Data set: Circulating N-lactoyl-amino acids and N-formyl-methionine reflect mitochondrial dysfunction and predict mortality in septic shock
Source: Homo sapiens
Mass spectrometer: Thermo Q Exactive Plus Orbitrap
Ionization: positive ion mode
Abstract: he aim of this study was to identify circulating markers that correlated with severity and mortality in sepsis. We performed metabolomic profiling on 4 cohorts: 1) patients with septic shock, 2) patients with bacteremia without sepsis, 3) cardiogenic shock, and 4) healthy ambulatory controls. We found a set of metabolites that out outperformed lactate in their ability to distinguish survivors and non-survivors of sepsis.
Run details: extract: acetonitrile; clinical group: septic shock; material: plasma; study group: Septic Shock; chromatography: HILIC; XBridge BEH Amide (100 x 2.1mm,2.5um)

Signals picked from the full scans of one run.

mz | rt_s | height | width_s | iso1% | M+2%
149.095 | 84 | 9.0e5 | 5 | - | -
97.040 | 84 | 2.6e5 | 5 | - | -
149.023 | 87 | 7.4e5 | 6 | - | -
93.070 | 87 | 3.9e5 | 5 | - | -
83.085 | 87 | 3.6e5 | 6 | - | -
118.065 | 87 | 3.4e5 | 6 | - | -
155.106 | 87 | 3.0e5 | 7 | - | -
279.159 | 87 | 2.8e5 | 7 | - | -
269.211 | 87 | 1.5e5 | 7 | - | -
790.574 | 88 | 1.0e6 | 6 | 44 | -
189.091 | 88 | 9.0e5 | 6 | - | -
172.133 | 88 | 6.7e5 | 3 | - | -
142.123 | 88 | 5.7e5 | 7 | - | -
816.589 | 88 | 5.6e5 | 3 | 45 | -
830.567 | 88 | 5.5e5 | 5 | 51 | -
860.616 | 88 | 3.2e5 | 6 | - | -
343.172 | 88 | 3.0e5 | 5 | - | -
391.284 | 88 | 2.4e5 | 5 | - | -
858.598 | 88 | 2.2e5 | 7 | - | -
110.060 | 88 | 1.9e5 | 5 | - | -
183.101 | 88 | 1.7e5 | 5 | - | -
191.164 | 88 | 1.7e5 | 5 | - | -
128.107 | 88 | 1.6e5 | 11 | - | -
874.665 | 88 | 1.6e5 | 5 | - | -
336.115 | 88 | 1.1e5 | 5 | - | -
217.107 | 88 | 7.5e4 | 7 | - | -
149.117 | 89 | 1.0e6 | 6 | - | -
89.841 | 89 | 1.0e6 | 3 | - | -
559.260 | 89 | 9.6e5 | 6 | 33 | -
820.583 | 89 | 6.8e5 | 7 | 54 | -
92.731 | 89 | 6.3e5 | 5 | - | -
374.196 | 89 | 6.0e5 | 5 | - | -
262.038 | 89 | 5.8e5 | 7 | - | -
92.843 | 89 | 2.8e5 | 6 | - | -
848.651 | 89 | 2.6e5 | 10 | - | -
828.549 | 89 | 2.3e5 | 6 | - | -
88.288 | 89 | 2.3e5 | 5 | - | -
227.164 | 89 | 2.1e5 | 5 | - | -
180.102 | 89 | 2.0e5 | 7 | - | -
251.185 | 89 | 1.9e5 | 7 | - | -
131.107 | 89 | 1.2e5 | 5 | - | -
90.176 | 90 | 9.6e5 | 7 | - | -
822.634 | 90 | 6.9e5 | 8 | 81 | 29
84.619 | 90 | 6.6e5 | 3 | - | -
124.999 | 90 | 6.2e5 | 5 | - | -
748.526 | 90 | 5.7e5 | 8 | 42 | -
89.952 | 90 | 5.5e5 | 7 | - | -
357.167 | 90 | 4.6e5 | 7 | - | -
325.248 | 90 | 2.3e5 | 5 | - | -
90.288 | 90 | 1.6e5 | 6 | - | -
359.165 | 90 | 1.6e5 | 6 | - | -
342.170 | 90 | 1.5e5 | 7 | - | -
92.955 | 90 | 1.0e5 | 6 | - | -
86.949 | 91 | 9.2e5 | 7 | - | -
87.286 | 91 | 8.9e5 | 7 | - | -
98.984 | 91 | 6.6e5 | 6 | - | -
792.552 | 91 | 5.2e5 | 8 | 68 | -
750.542 | 91 | 4.6e5 | 8 | 47 | -
776.558 | 91 | 3.8e5 | 8 | 52 | -
86.726 | 91 | 3.6e5 | 6 | - | -
778.536 | 91 | 3.3e5 | 7 | - | -
662.025 | 91 | 3.0e5 | 7 | - | -
778.573 | 91 | 2.6e5 | 8 | 55 | -
351.137 | 91 | 2.4e5 | 6 | - | -
850.666 | 91 | 2.3e5 | 13 | - | -
724.526 | 91 | 1.9e5 | 5 | - | -
195.639 | 91 | 1.9e5 | 6 | - | -
876.680 | 91 | 1.8e5 | 8 | - | -
87.621 | 91 | 1.4e5 | 6 | - | -
764.556 | 91 | 1.3e5 | 7 | - | -
90.289 | 91 | 1.3e5 | 6 | - | -
90.400 | 91 | 1.0e5 | 7 | - | -
764.522 | 93 | 1.1e6 | 8 | 46 | -
128.045 | 93 | 7.8e5 | 6 | - | -
754.538 | 93 | 7.6e5 | 6 | 40 | -
394.222 | 93 | 7.5e5 | 6 | 26 | -
373.158 | 93 | 6.9e5 | 6 | 20 | -
742.574 | 93 | 6.3e5 | 8 | 54 | -
294.115 | 93 | 5.0e5 | 8 | - | -
794.565 | 93 | 3.5e5 | 7 | 64 | -
173.069 | 93 | 1.8e5 | 6 | - | -
87.510 | 94 | 1.0e6 | 8 | - | -
125.000 | 94 | 9.5e5 | 10 | - | -
740.522 | 94 | 8.8e5 | 6 | 35 | -
354.071 | 94 | 6.8e5 | 6 | - | -
770.565 | 94 | 6.7e5 | 8 | 50 | -
84.060 | 94 | 6.1e5 | 6 | - | -
766.535 | 94 | 5.1e5 | 7 | 54 | -
135.101 | 94 | 4.2e5 | 6 | - | -
189.639 | 94 | 4.2e5 | 7 | - | -
718.573 | 94 | 3.3e5 | 7 | 59 | -
86.096 | 94 | 3.3e5 | 8 | - | -
431.315 | 94 | 3.2e5 | 6 | - | -
816.620 | 94 | 3.0e5 | 22 | - | -
126.091 | 94 | 2.9e5 | 5 | - | -
90.091 | 94 | 2.6e5 | 10 | - | -
130.065 | 94 | 2.3e5 | 12 | - | -
752.557 | 94 | 2.1e5 | 10 | - | -
166.026 | 94 | 1.9e5 | 6 | - | -
189.890 | 94 | 1.8e5 | 6 | - | -
335.196 | 94 | 1.7e5 | 5 | - | -
798.630 | 94 | 1.5e5 | 7 | - | -
140.011 | 94 | 1.3e5 | 14 | - | -
87.172 | 94 | 1.0e5 | 9 | - | -
746.604 | 95 | 7.9e5 | 8 | 50 | -
84.730 | 95 | 7.3e5 | 8 | - | -
772.619 | 95 | 5.3e5 | 9 | 47 | -
87.622 | 95 | 5.1e5 | 9 | - | -
742.536 | 95 | 4.8e5 | 7 | 39 | -
728.557 | 95 | 4.1e5 | 7 | - | -
81.393 | 95 | 4.1e5 | 7 | - | -
159.101 | 95 | 2.9e5 | 6 | - | -
87.733 | 95 | 2.3e5 | 6 | - | -
321.119 | 95 | 2.2e5 | 8 | - | -
81.504 | 95 | 2.1e5 | 6 | - | -
190.143 | 95 | 2.0e5 | 8 | - | -
177.112 | 95 | 2.0e5 | 5 | - | -
800.613 | 95 | 1.6e5 | 12 | - | -
179.106 | 95 | 1.1e5 | 9 | - | -
84.842 | 95 | 1.1e5 | 7 | - | -
716.522 | 96 | 9.7e5 | 5 | 48 | -
718.536 | 96 | 5.7e5 | 7 | 46 | -
706.537 | 96 | 5.3e5 | 6 | - | -
84.281 | 96 | 3.2e5 | 10 | - | -
315.253 | 96 | 2.7e5 | 6 | - | -
772.548 | 96 | 2.3e5 | 6 | - | -
815.629 | 96 | 2.3e5 | 12 | - | -
575.256 | 96 | 2.1e5 | 6 | - | -
253.143 | 96 | 1.0e5 | 6 | - | -
774.562 | 97 | 1.0e6 | 6 | 41 | -
439.098 | 97 | 9.3e5 | 6 | 23 | -
428.374 | 97 | 8.8e5 | 6 | 22 | -
265.111 | 97 | 5.9e5 | 6 | - | -
151.075 | 97 | 5.7e5 | 6 | - | -
776.580 | 97 | 5.2e5 | 6 | 50 | -
265.164 | 97 | 4.9e5 | 6 | - | -
89.548 | 97 | 4.3e5 | 6 | - | -
727.574 | 97 | 4.3e5 | 5 | - | -
266.165 | 97 | 4.2e5 | 6 | - | -
457.245 | 97 | 4.1e5 | 3 | - | -
313.237 | 97 | 4.1e5 | 5 | - | -
192.101 | 97 | 3.9e5 | 7 | - | -
277.216 | 97 | 3.8e5 | 6 | - | -
322.095 | 97 | 3.6e5 | 5 | - | -
358.427 | 97 | 3.4e5 | 5 | - | -
256.300 | 97 | 3.3e5 | 5 | - | -
647.511 | 97 | 2.9e5 | 6 | - | -
807.635 | 97 | 2.7e5 | 5 | - | -
256.154 | 97 | 2.5e5 | 3 | - | -
123.055 | 97 | 2.2e5 | 7 | - | -
190.086 | 97 | 1.9e5 | 7 | - | -
78.061 | 97 | 1.4e5 | 5 | - | -
717.557 | 97 | 1.2e5 | 7 | - | -
844.654 | 97 | 1.2e5 | 13 | - | -
143.107 | 97 | 7.6e4 | 11 | - | -
689.558 | 98 | 8.9e5 | 6 | 47 | -
785.649 | 98 | 8.2e5 | 6 | 53 | -
396.311 | 98 | 6.9e5 | 5 | - | -
673.527 | 98 | 6.7e5 | 5 | 51 | -
757.620 | 98 | 6.3e5 | 6 | - | -
78.173 | 98 | 5.6e5 | 6 | - | -
809.649 | 98 | 5.2e5 | 6 | 42 | -
380.183 | 98 | 5.1e5 | 6 | - | -
422.326 | 98 | 4.4e5 | 5 | - | -
691.265 | 98 | 4.0e5 | 6 | 48 | -
627.534 | 98 | 3.3e5 | 5 | - | -
359.227 | 98 | 3.0e5 | 5 | - | -
343.177 | 98 | 2.9e5 | 5 | - | -
904.589 | 98 | 2.9e5 | 6 | 81 | -
783.634 | 98 | 2.7e5 | 5 | - | -
78.285 | 98 | 2.0e5 | 5 | - | -
715.573 | 98 | 1.9e5 | 6 | - | -
396.157 | 98 | 1.8e5 | 6 | - | -
327.159 | 98 | 1.5e5 | 7 | - | -
252.053 | 98 | 1.5e5 | 5 | - | -
402.270 | 98 | 1.3e5 | 7 | - | -
189.063 | 98 | 1.3e5 | 7 | - | -
85.028 | 98 | 1.1e5 | 6 | - | -
687.542 | 98 | 1.0e5 | 6 | - | -
81.064 | 98 | 9.0e4 | 5 | - | -
80.049 | 99 | 1.1e6 | 8 | - | -
394.294 | 99 | 5.6e5 | 6 | - | -
86.096 | 99 | 3.4e5 | 7 | - | -
360.089 | 99 | 3.2e5 | 5 | - | -
359.142 | 99 | 3.1e5 | 32 | - | -
179.128 | 99 | 2.9e5 | 13 | - | -
550.386 | 99 | 2.9e5 | 5 | - | -
799.666 | 99 | 2.0e5 | 5 | - | -
118.065 | 99 | 1.5e5 | 12 | - | -
285.123 | 99 | 1.5e5 | 8 | - | -
279.159 | 99 | 1.3e5 | 7 | - | -
158.117 | 99 | 1.2e5 | 7 | - | -
310.110 | 99 | 1.1e5 | 7 | - | -
209.103 | 99 | 8.5e4 | 12 | - | -
570.354 | 101 | 7.8e5 | 6 | - | -
480.344 | 101 | 4.4e5 | 6 | 28 | -
358.295 | 101 | 3.9e5 | 6 | - | -
583.254 | 101 | 3.4e5 | 7 | 35 | -
299.139 | 101 | 3.2e5 | 6 | - | -
392.279 | 101 | 3.0e5 | 5 | - | -
